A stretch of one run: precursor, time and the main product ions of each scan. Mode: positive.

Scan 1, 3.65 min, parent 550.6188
strong (>30%): 58.0634 523.4323 337.7453 422.3174 310.3031 286.3047 548.2179 347.0165 197.1868
medium (5-30%): 446.1054

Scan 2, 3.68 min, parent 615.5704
strong (>30%): 615.5773
weak (<5%): 109.0963 284.0414 266.9610 81.0299 488.8651 312.3290

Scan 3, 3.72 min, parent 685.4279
strong (>30%): 685.4379

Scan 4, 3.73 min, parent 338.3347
strong (>30%): 338.3396
medium (5-30%): 192.1805 85.0987 321.3144 109.0987 139.1152 162.9943 226.2085 322.3116
weak (<5%): 125.1003 111.0797 107.0927 303.3127 185.0322 98.1068 282.2799 128.1077

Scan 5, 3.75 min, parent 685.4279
strong (>30%): 683.4628

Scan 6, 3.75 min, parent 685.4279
strong (>30%): 685.4374
weak (<5%): 685.8941

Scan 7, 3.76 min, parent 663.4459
strong (>30%): 495.2646 439.2018 496.2675
medium (5-30%): 551.3262 57.0695 383.1398 440.2056 552.3298 327.0742 497.2678
weak (<5%): 384.1474 553.3367 91.0523 441.2075

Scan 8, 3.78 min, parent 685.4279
strong (>30%): 685.4368
weak (<5%): 126.9719

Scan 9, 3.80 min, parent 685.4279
strong (>30%): 685.4376

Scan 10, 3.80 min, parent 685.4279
strong (>30%): 685.4371
weak (<5%): 640.0512

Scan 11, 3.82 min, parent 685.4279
strong (>30%): 685.4365

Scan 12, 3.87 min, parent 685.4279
strong (>30%): 685.4393
weak (<5%): 685.5722

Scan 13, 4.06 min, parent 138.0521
strong (>30%): 138.0544 81.9373
medium (5-30%): 96.0779 72.9367
weak (<5%): 83.9394 94.0658 94.9425 96.9265 56.9426 109.9407 109.9501 55.9357 93.0506 71.0628 61.9856 81.0556 53.0009 122.0989 108.0664 109.9678 57.9367 110.9427 82.9357

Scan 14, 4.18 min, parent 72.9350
strong (>30%): 55.9356 56.9429
medium (5-30%): 57.0530 72.9353 57.9429

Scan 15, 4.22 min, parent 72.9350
strong (>30%): 72.9385 56.9433 54.9448 55.9353

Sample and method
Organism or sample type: Antarctic bacteria
Instrument: Agilent QTOF
Preparation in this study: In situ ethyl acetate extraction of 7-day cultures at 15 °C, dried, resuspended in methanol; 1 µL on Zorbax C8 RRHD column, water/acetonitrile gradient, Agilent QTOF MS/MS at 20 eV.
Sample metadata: treatment: sodium nitroprusside (SNP); medium: M1
Data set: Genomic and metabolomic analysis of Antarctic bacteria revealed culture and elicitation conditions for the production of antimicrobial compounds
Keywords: Metabolome, Antarctic, Bacteria
Accession: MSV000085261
